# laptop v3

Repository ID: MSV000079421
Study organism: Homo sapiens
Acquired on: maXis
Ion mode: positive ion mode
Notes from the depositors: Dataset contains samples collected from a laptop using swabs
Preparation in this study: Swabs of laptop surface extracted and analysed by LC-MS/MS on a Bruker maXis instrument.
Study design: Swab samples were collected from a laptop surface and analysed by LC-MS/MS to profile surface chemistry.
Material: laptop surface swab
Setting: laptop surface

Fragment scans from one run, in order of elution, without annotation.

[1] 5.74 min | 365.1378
mz,intensity
47.9609,10
49.9813,8
105.0363,20
106.0693,8
109.1031,8
115.9748,13
117.0694,11
118.9791,9
121.0747,12
134.9645,9
149.1320,9
153.0327,8
163.0727,10
165.1007,12
179.0819,10
181.0323,9
185.1353,9
190.2292,10
197.0467,10
199.0082,9
203.9616,10
205.7574,10
222.1021,11
235.2499,10
243.1746,10
245.0732,10
248.1740,8
256.0065,10
282.6926,12
301.1067,8
308.2948,8
325.1805,12
327.1988,9
347.1912,10
362.2414,11
365.1403,100

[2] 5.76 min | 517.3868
mz,intensity
112.0850,14
125.0962,14
134.0720,16
145.0230,14
149.1272,13
150.0586,13
151.9400,15
152.1147,14
162.0667,14
171.0736,18
171.1204,15
184.0822,19
199.0307,14
202.1086,15
217.1135,19
234.9755,17
249.1868,14
250.0790,16
270.1049,16
279.1566,14
283.0739,15
293.1346,14
293.2061,23
294.1499,14
303.2012,18
307.1613,17
335.1703,18
347.2356,14
356.1177,14
364.1361,15
453.3781,14
456.3212,14
515.2888,42
515.3025,22
515.3593,27
517.3810,100

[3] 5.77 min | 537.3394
mz,intensity
97.1038,9
107.0874,8
111.0767,7
135.0812,9
145.1053,8
147.1137,8
150.0951,8
157.1033,8
166.0730,9
167.1102,8
178.1443,8
181.0804,8
185.0919,9
192.1372,8
197.1248,8
199.0923,8
200.1346,9
201.0640,8
202.1679,8
217.1369,8
227.1279,12
237.1613,8
251.1303,8
275.2035,15
287.1448,8
319.1809,8
322.1148,9
340.0955,8
347.2223,9
349.2355,11
381.2278,8
523.3547,8
534.3475,8
534.3903,26
535.3290,18
537.3393,100

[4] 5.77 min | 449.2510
mz,intensity
95.0855,50
109.0678,56
133.0998,81
166.0653,53
167.0564,49
171.0632,42
175.1469,44
180.0918,55
187.0747,46
187.1536,50
189.1693,54
195.0923,42
195.1111,72
199.0903,63
211.1545,43
214.1207,43
241.0796,48
249.1585,72
261.1703,57
262.1255,46
263.1310,49
276.1234,53
285.1048,43
297.2203,46
327.2023,75
328.7111,58
333.2016,69
334.2246,44
335.2133,43
337.2194,47
369.1503,50
372.0135,46
375.2228,44
446.2677,45
447.2678,82
447.2990,100

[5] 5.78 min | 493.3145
mz,intensity
112.0470,7
124.0641,8
125.0962,7
127.0385,8
131.0842,7
140.0826,8
141.0728,7
157.1066,8
166.0814,10
167.1047,9
171.0576,11
171.1048,7
173.1003,9
183.1305,9
184.0703,13
189.1255,8
192.1096,7
197.1109,9
217.0871,8
218.0696,7
219.1486,7
232.8831,7
267.1165,8
274.1163,7
277.1667,7
295.1602,8
297.1586,8
337.0952,7
373.9951,7
455.2682,7
459.3163,9
462.2956,10
490.3316,7
491.2888,12
491.3295,16
493.3143,100

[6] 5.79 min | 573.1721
mz,intensity
93.0701,7
105.0319,6
119.0868,6
154.1291,7
167.0660,7
191.1354,7
193.0809,7
194.1184,7
197.1470,7
201.0961,7
201.1569,7
211.0995,9
227.1290,7
233.0765,10
233.1470,7
275.1674,7
283.1673,6
289.1478,8
291.1946,9
306.2148,7
307.1853,8
309.1750,7
311.1956,8
317.1674,8
333.1964,8
367.1814,9
369.1348,7
376.2092,7
381.1030,11
386.2401,20
417.2586,9
446.3053,6
545.3519,7
559.3120,10
571.4374,9
573.1744,100

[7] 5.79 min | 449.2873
mz,intensity
76.8916,9
97.0636,10
102.9954,9
106.0712,9
125.0463,11
143.0848,10
149.1052,8
151.0197,8
159.0824,11
175.0337,9
175.1468,14
178.0508,11
181.0562,8
190.1687,9
191.1414,10
196.0903,11
196.1265,8
227.1922,12
249.1395,8
267.1488,8
273.1393,9
279.2294,8
293.0322,8
305.1326,9
313.1912,10
329.2302,9
335.2139,18
347.2575,8
369.2456,9
384.0636,9
387.2969,9
390.1981,8
417.2058,8
419.2675,10
447.2726,13
449.2875,100

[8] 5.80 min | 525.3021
mz,intensity
73.9697,13
76.9579,17
97.0656,17
107.0840,23
109.1072,14
123.0893,16
125.0012,15
132.1037,15
133.0607,17
133.0989,16
155.1157,14
169.1155,17
175.0757,17
177.1657,14
181.1017,14
184.1327,14
191.1094,16
192.1461,17
215.0352,14
217.0840,15
253.1477,15
255.2295,14
264.1930,15
281.1803,29
293.1724,15
293.2126,18
296.1378,14
349.1499,14
401.1858,14
417.2993,15
454.3266,15
483.3243,15
522.2993,23
522.3120,14
523.3213,26
525.3060,100

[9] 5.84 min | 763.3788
mz,intensity
146.9827,13
203.0452,2
221.0552,10
321.1432,25
322.1461,3
365.1349,8
421.2328,100
422.2349,18
423.2391,4

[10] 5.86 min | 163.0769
mz,intensity
55.9217,3
55.9872,5
88.8846,8
90.0280,7
97.1128,6
104.9582,6
105.0329,100
106.0355,8
107.0525,6
115.0559,8
146.0810,5
161.1139,6
163.0734,7

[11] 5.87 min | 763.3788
mz,intensity
65.9224,3
107.0845,5
135.1182,3
146.9798,16
147.0819,3
149.0981,4
171.0971,6
176.1194,3
181.1261,3
185.1354,3
189.0779,3
191.1629,3
203.0410,6
209.1297,3
221.0557,12
242.1498,3
257.1501,3
272.1055,3
321.1431,23
351.2104,3
365.1371,21
372.2209,3
399.1379,3
419.1829,3
419.1965,3
421.2327,100
422.2355,15
423.2472,7
425.2227,3
427.1008,3
453.2429,3
459.2740,3
525.2584,3
629.3721,3
759.4525,4
761.4931,5

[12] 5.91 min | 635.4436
mz,intensity
119.0832,4
127.9681,4
140.1863,4
143.0947,4
149.0689,4
163.0768,4
167.1022,4
184.0744,10
215.1463,5
219.1017,6
219.1421,7
223.1323,6
227.1505,4
229.1990,4
233.1504,4
239.1505,4
283.0920,4
284.0148,4
291.2313,8
295.1809,5
295.2048,4
305.1677,7
320.2335,6
339.1613,5
361.2582,4
365.1366,100
366.1400,33
368.2228,4
455.3789,5
487.2804,4
554.3140,4
621.4072,5
632.3553,4
632.4167,5
633.3329,7
633.3779,13

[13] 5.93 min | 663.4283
mz,intensity
107.0858,6
110.0669,3
124.9984,3
131.1115,3
137.0905,3
149.0967,4
155.0094,3
161.0961,5
163.0763,3
165.1416,4
171.1046,3
175.1432,3
184.0720,4
205.1247,4
223.1361,7
227.1338,5
245.1359,4
251.1209,4
305.2143,3
320.2314,4
322.2541,4
341.7368,3
365.1361,100
366.1394,29
367.1393,10
374.2952,3
415.3076,3
463.2600,3
475.3321,3
483.3748,4
503.3036,5
660.3771,3
660.4294,4
661.4193,8
661.4349,4
663.4313,41

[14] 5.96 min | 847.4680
mz,intensity
97.0284,4
119.0865,4
125.0917,5
127.0384,5
220.9862,4
231.1717,4
233.1265,4
245.1392,4
258.1871,4
261.1895,5
313.2736,5
331.1489,6
336.7192,4
365.1137,4
365.1444,7
405.1402,5
429.1691,11
453.2000,4
497.3029,8
498.3050,4
507.2845,4
507.3473,4
509.3489,4
521.3032,4
531.3701,5
551.3633,5
591.2245,22
592.2350,10
659.3555,7
685.4009,18
686.4240,6
687.4076,6
807.9921,9
831.5009,4
845.5085,4
847.4647,100

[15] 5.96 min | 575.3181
mz,intensity
98.8605,41
109.1030,40
171.1031,49
172.1128,38
173.1003,39
175.1495,59
194.1212,52
199.0754,38
209.1165,46
210.1645,43
219.1397,75
227.1198,46
236.1014,38
243.0415,39
261.1027,47
269.2395,44
277.1401,57
279.1929,37
331.1891,96
367.1510,43
371.1509,53
385.0697,48
387.2188,56
387.2561,46
391.2083,38
402.2420,54
405.2946,39
435.1784,38
435.2082,49
460.0408,45
471.0366,40
472.2803,41
559.3314,57
573.3049,65
573.3741,100
573.4064,99

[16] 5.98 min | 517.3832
mz,intensity
65.9255,7
123.1135,6
125.0937,17
126.1014,6
135.1159,10
136.8210,7
145.1105,7
152.1262,8
155.0934,7
191.0939,7
195.1114,6
199.1174,6
200.9370,6
227.0603,7
227.1279,15
243.2274,8
245.1351,7
252.1805,6
310.1862,7
329.2086,6
331.1669,7
361.2350,7
363.2029,6
370.0139,7
371.1661,7
394.8308,8
403.2036,6
420.2574,6
431.3190,6
456.3207,6
459.2392,7
481.3490,8
484.3521,6
501.3422,9
515.3686,37
517.3840,100

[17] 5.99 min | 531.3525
mz,intensity
97.1009,6
111.0536,5
121.1030,7
145.0979,5
148.1404,5
167.1071,6
168.1085,5
171.1026,5
192.0819,5
201.1487,6
215.1809,6
259.1272,5
274.1886,5
277.1765,5
277.2228,6
291.1494,5
292.2158,6
315.1818,5
317.1802,5
319.2162,10
343.2451,7
360.1323,6
362.1577,5
365.1495,7
401.2853,6
405.2704,7
413.2807,5
415.2838,12
416.2843,8
428.3014,6
431.2683,9
451.3012,8
498.8121,6
529.3480,21
529.4027,5
531.3577,100

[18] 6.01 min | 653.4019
mz,intensity
92.0732,3
107.0832,3
108.0587,3
116.1038,5
125.0003,5
125.0983,3
127.0294,3
147.0412,3
149.0966,5
154.0230,3
154.1340,3
173.1306,3
175.0731,3
184.0725,39
185.0753,6
186.0748,3
197.1331,3
245.1352,3
246.1543,3
246.8942,3
251.1238,3
263.1435,3
263.2146,3
283.0802,3
335.1264,3
336.1792,4
429.3034,3
435.3298,4
447.2835,3
465.2996,12
491.2777,4
500.7057,3
538.3149,3
650.4314,6
651.4101,20
653.4013,100

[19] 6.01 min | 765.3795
mz,intensity
120.9640,8
125.0968,17
127.0788,7
133.0974,10
171.1029,10
181.1017,7
203.0555,10
208.0539,7
211.0973,10
217.1279,8
225.0751,7
227.1301,11
235.1125,8
283.0190,100
284.0216,21
313.2745,13
337.1205,7
347.0840,9
361.2199,8
399.9878,7
415.2185,20
464.2597,7
475.2925,7
481.2718,9
483.3682,15
505.3482,55
506.3510,15
507.3450,11
524.3702,7
531.3223,8
745.4351,8
761.4779,11
762.3096,8
762.4457,9
763.4297,21
765.3853,64

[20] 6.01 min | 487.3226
mz,intensity
88.9275,9
95.0854,13
105.0701,11
114.0936,9
119.0548,10
121.0746,9
127.8645,11
129.0680,9
131.0454,9
133.1066,12
139.0677,9
155.1057,9
157.1331,9
158.1092,11
162.1374,9
177.1313,9
187.1539,10
191.0603,9
197.1023,10
199.1286,10
201.1681,10
209.0446,9
210.1039,14
217.1455,17
222.9740,14
239.0927,12
249.1049,10
251.2372,10
269.1480,10
271.2234,10
279.1762,9
287.0821,9
384.1687,11
485.2849,9
485.3400,15
487.3266,100

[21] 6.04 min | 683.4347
mz,intensity
96.9168,4
98.0338,4
111.0402,6
113.0617,4
121.1015,4
127.0378,5
129.1200,5
139.9179,5
156.0762,4
171.0638,5
184.0724,12
186.0860,5
215.1752,7
223.1909,4
259.1145,4
261.1909,4
263.1599,4
264.1899,4
275.0784,4
303.1536,4
329.2412,4
335.1961,4
339.1597,4
342.2146,5
407.2684,4
409.2534,5
410.2535,6
419.2417,5
435.2761,5
439.2886,5
599.3458,6
637.3504,8
652.4003,5
681.3635,6
681.4248,9
683.4322,100

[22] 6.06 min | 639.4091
mz,intensity
96.8541,3
119.0885,3
124.9992,5
125.0994,3
135.0961,3
155.0661,4
158.1067,3
159.0791,4
171.0637,3
171.0938,3
179.1057,3
184.0741,41
185.0808,4
199.0956,3
243.1136,4
244.1462,3
287.1442,3
301.1463,4
335.2372,5
363.2527,3
365.1378,48
366.1361,9
377.2783,4
389.2729,3
429.1249,3
434.3141,3
463.3127,4
553.3034,6
554.2944,3
607.3934,6
618.3555,3
636.3980,3
637.3055,3
637.4020,6
637.4155,4
639.4076,100

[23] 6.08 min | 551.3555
mz,intensity
109.0999,3
116.9703,3
123.0142,3
123.0848,3
127.0361,7
135.1145,3
147.0744,3
147.1183,3
159.1208,3
161.1035,3
169.0792,3
179.1035,5
183.0980,4
185.0747,3
193.0746,3
193.1167,3
199.0938,6
200.0894,3
214.1117,3
215.0860,5
225.1065,3
227.1261,4
259.1206,3
273.1906,3
289.1510,3
303.1495,6
339.2486,4
352.1844,3
365.2502,4
465.2432,13
471.4204,3
533.3467,3
548.3661,5
549.2859,4
549.3358,12
551.3557,100

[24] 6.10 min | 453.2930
mz,intensity
95.0873,5
109.0697,5
121.1008,5
123.1399,5
137.1305,5
149.0954,8
149.1355,9
155.1032,6
158.0366,7
177.0254,5
182.0850,5
224.9528,5
242.7592,5
244.1803,5
255.1351,5
263.2113,5
263.2371,6
264.1627,8
285.1783,5
293.2022,7
297.9643,5
298.7886,6
313.2086,6
322.2322,5
323.2145,5
340.3188,7
345.1743,5
349.2388,5
351.2111,5
357.2659,5
367.9665,5
416.2841,5
423.2726,6
450.2929,6
451.3017,13
453.2934,100

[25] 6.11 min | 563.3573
mz,intensity
107.0893,3
144.0689,3
163.0996,3
177.1341,3
210.1067,3
215.1925,4
227.1345,3
237.1136,3
246.1457,3
249.1476,5
249.2649,3
266.1648,3
267.1610,5
269.1294,3
279.1628,3
289.1070,3
289.1307,3
319.2222,3
341.2034,3
377.1637,3
377.2693,4
413.2793,3
419.2367,4
447.2911,4
488.3203,3
499.0161,3
505.3045,5
526.2695,3
544.3723,3
547.3622,6
548.3509,3
551.2881,3
560.3621,4
561.3419,13
561.3825,13
563.3577,100

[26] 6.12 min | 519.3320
mz,intensity
98.0731,1
111.0787,2
120.0789,2
125.0968,1
135.0756,1
157.8617,1
171.1016,2
179.1077,1
184.0760,3
211.0762,1
227.1295,5
243.1157,1
245.1363,2
246.1392,4
249.1345,2
267.1064,1
277.1683,1
291.2036,2
311.2562,3
313.1735,1
319.2206,1
330.2736,1
338.2422,2
348.2511,1
371.2541,1
459.3230,1
471.3427,2
481.3521,5
482.3553,2
499.3727,2
505.3470,2
516.3717,6
516.8152,1
516.9498,1
517.3828,22
519.3319,100

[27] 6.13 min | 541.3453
mz,intensity
125.0947,3
127.9094,2
139.0770,2
149.1307,3
169.1206,2
189.1144,4
198.0889,3
219.1807,3
221.2167,2
249.1958,2
257.1910,2
261.1165,4
277.2201,3
299.2494,2
303.1558,3
306.1788,2
319.2224,3
355.2033,2
427.2443,4
439.3299,3
443.4531,3
472.3448,2
476.4635,2
487.3073,2
489.9959,2
492.3403,2
509.3369,2
524.3190,2
538.3450,10
538.6670,3
539.2930,4
539.3529,26
541.3466,100

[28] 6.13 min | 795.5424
mz,intensity
126.1022,2
137.1584,2
140.0754,3
195.1169,2
209.0905,2
211.0884,2
229.1278,2
235.1002,2
247.1535,2
249.1142,2
281.1864,3
297.2165,2
307.1868,2
314.2794,2
337.1783,3
341.2045,3
373.1261,2
379.1702,2
435.3380,3
449.2715,3
456.2143,4
475.2186,2
483.3022,2
493.2346,3
494.2835,2
505.6073,2
511.3213,2
535.2849,2
582.2156,2
662.4028,2
663.5801,2
708.4943,3
759.3821,2
793.4400,4
793.5089,6
795.5418,100

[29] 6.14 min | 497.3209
mz,intensity
117.0974,1
121.0982,1
133.0241,1
133.0948,1
146.1003,1
153.0917,1
159.1196,1
163.0910,1
165.1773,1
169.1673,1
172.1050,2
173.1343,1
188.1096,1
197.0534,1
199.0951,2
199.1485,1
201.1645,1
217.1439,3
245.1305,2
254.0915,1
309.1962,1
324.1987,1
338.2806,1
354.2289,1
383.0085,1
422.1635,1
440.2144,1
441.2692,2
464.7443,1
479.3543,2
493.7493,1
495.3315,4
497.3194,100

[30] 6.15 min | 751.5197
mz,intensity
63.9324,2
121.1009,2
135.0823,3
135.1239,2
149.0858,2
184.0694,3
205.0876,2
211.0996,3
249.1103,3
251.1839,2
253.0878,2
277.1451,2
281.8373,2
290.2309,2
294.2147,2
295.8438,2
307.2273,2
312.1226,2
315.1581,2
316.6920,2
318.1905,2
337.1876,2
396.1083,2
409.3037,2
425.1857,2
428.7875,2
435.2057,2
437.2203,2
497.4012,2
508.2762,2
537.2886,2
552.2977,2
566.3441,2
749.4406,6
749.5137,2
751.5176,100

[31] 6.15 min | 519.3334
mz,intensity
58.9718,2
93.0700,3
102.0632,2
111.0725,2
123.0827,2
125.9963,2
137.1353,2
139.0748,2
149.0980,2
165.1251,2
169.0883,3
171.0983,7
184.0748,3
187.1413,2
203.0056,2
227.1239,3
228.1284,2
245.1344,3
247.1444,2
261.1478,3
329.2713,5
355.1813,2
356.1926,2
385.2845,2
401.2571,2
424.4791,2
463.2880,3
479.4244,2
481.3535,5
501.2930,3
516.3578,3
516.3763,2
516.3884,2
517.3814,24
517.4507,3
519.3315,100

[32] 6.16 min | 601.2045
mz,intensity
64.0820,3
71.0658,3
105.0314,4
106.0692,3
109.0636,3
125.0717,3
133.1046,3
161.0901,3
189.1665,3
191.1050,3
208.7688,3
227.1200,4
230.8424,3
233.0791,42
234.0803,4
235.0937,6
251.8524,3
261.1077,6
297.1140,3
322.1898,4
333.2148,4
367.8792,3
377.2708,3
381.0943,34
382.0963,12
431.1872,4
479.1666,22
480.1699,9
481.1808,8
532.1710,3
557.2809,3
564.3679,3
598.4342,3
599.3728,6
599.4426,8
601.2051,100

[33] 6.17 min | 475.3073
mz,intensity
68.9050,1
105.0763,1
111.1228,1
124.0797,1
131.0842,1
133.0838,1
135.0754,1
138.1408,1
145.1068,2
146.0977,1
161.1314,2
166.0883,1
177.1112,2
191.1078,1
193.0920,1
193.1267,1
203.1261,1
205.1206,2
211.0736,1
221.0986,1
236.9119,1
258.1105,1
263.1729,1
272.1381,1
289.1750,2
292.2704,1
299.2153,1
341.2516,1
375.2921,1
386.6948,2
455.3510,2
472.3079,2
473.3449,4
475.3062,100

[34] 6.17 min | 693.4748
mz,intensity
92.0638,1
96.8912,1
106.0713,1
109.1002,1
133.0998,1
151.0418,1
172.1311,1
184.0715,6
190.1387,1
211.1025,1
227.1277,2
249.1961,1
269.1091,1
321.2126,1
331.2250,1
339.7876,1
367.2159,2
416.2116,1
473.3355,1
487.3099,1
501.2357,1
503.2922,1
505.3665,1
506.3593,1
519.3030,1
527.3107,2
536.2245,1
580.3897,1
607.3689,1
620.3552,2
631.4535,2
679.4044,1
679.4431,2
691.4384,4
691.4976,2
693.4776,100

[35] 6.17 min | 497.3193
mz,intensity
85.1141,2
101.0913,2
107.0833,3
130.0549,2
133.0827,3
147.0751,2
153.1212,2
159.0859,3
160.1913,2
177.1142,4
184.0778,2
200.9935,2
204.1859,2
211.1314,4
214.0829,2
228.1855,2
253.2080,3
264.2488,2
312.2034,2
337.2680,3
352.2743,2
359.7440,2
405.3228,2
435.2480,2
437.2864,2
446.9779,3
474.5432,2
479.3871,3
480.3784,3
481.3502,3
482.3724,3
495.3052,5
497.3187,100

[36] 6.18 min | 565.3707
mz,intensity
95.0835,8
107.0668,7
107.1059,7
123.0430,7
163.1108,12
195.1255,7
207.1287,7
212.0975,6
216.1827,7
233.1381,6
242.1713,8
267.1100,9
267.1433,11
271.2171,6
278.1906,9
280.1441,8
297.8205,8
321.2417,9
337.2521,7
337.2769,10
367.2235,7
377.2726,10
447.2813,11
448.2895,8
457.2262,7
486.3632,7
490.2738,10
508.1507,8
547.3589,11
548.3555,13
548.9895,7
562.3495,10
563.2453,7
563.3564,100
563.8608,71
565.3695,100

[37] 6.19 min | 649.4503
mz,intensity
58.0334,1
101.1032,1
168.9992,1
184.0831,1
199.1091,2
207.1086,1
209.0820,1
209.1395,1
211.1457,1
217.1221,1
227.1321,2
265.1656,1
315.1720,1
322.1396,1
331.1649,2
335.1484,1
338.0559,1
339.3184,1
365.1990,1
428.2316,1
454.3263,1
461.2741,1
503.3434,1
505.3339,2
524.0462,1
531.3677,1
551.3005,1
553.3353,1
586.8792,1
589.3926,1
646.4059,1
646.4495,1
647.3143,1
647.4080,2
647.6912,1
649.4498,100

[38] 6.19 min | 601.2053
mz,intensity
105.0336,6
149.0580,6
164.8937,4
191.1047,5
205.0847,4
225.0215,4
233.0790,54
234.0836,9
261.1258,4
265.1409,5
277.1618,7
319.2326,6
330.1257,5
365.1461,4
377.2436,4
381.0930,56
382.1003,13
400.0874,4
409.1087,4
410.1528,4
413.6961,4
421.1046,4
425.2249,4
439.2218,4
439.2510,4
443.3152,4
479.1669,30
479.2438,5
480.1659,10
481.2065,4
483.3768,3
503.2878,4
525.3306,4
599.3562,14
599.4192,4
601.2043,100

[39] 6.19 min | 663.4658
mz,intensity
99.0444,1
107.0818,1
125.0000,1
125.0650,1
157.8768,1
161.0935,2
179.1084,1
184.0721,8
185.1297,1
188.1205,1
191.0632,1
214.1759,1
224.1573,1
227.1261,2
228.1308,1
243.1194,1
255.1670,1
262.1834,1
275.2015,1
301.1962,1
320.2308,2
329.2086,2
365.1373,4
384.2468,1
401.2327,1
414.3839,1
487.2798,1
503.7672,1
545.3392,2
563.8339,1
585.8825,1
606.4183,2
626.1778,1
661.3488,1
661.4216,3
663.4645,100

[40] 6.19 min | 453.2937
mz,intensity
102.0652,2
112.9898,2
133.0934,2
158.1017,2
161.0985,2
163.0761,2
167.1046,2
169.0483,2
173.1316,2
175.1529,2
177.1156,2
221.1388,2
251.2058,2
267.1164,2
290.9256,2
299.1808,2
301.1410,2
316.2036,2
319.1927,2
329.1725,2
351.2635,2
373.2821,2
382.2693,2
385.2180,2
416.9663,2
428.7708,2
433.7756,2
435.2636,2
450.2902,3
450.7857,2
451.2337,2
451.3087,2
453.2945,100
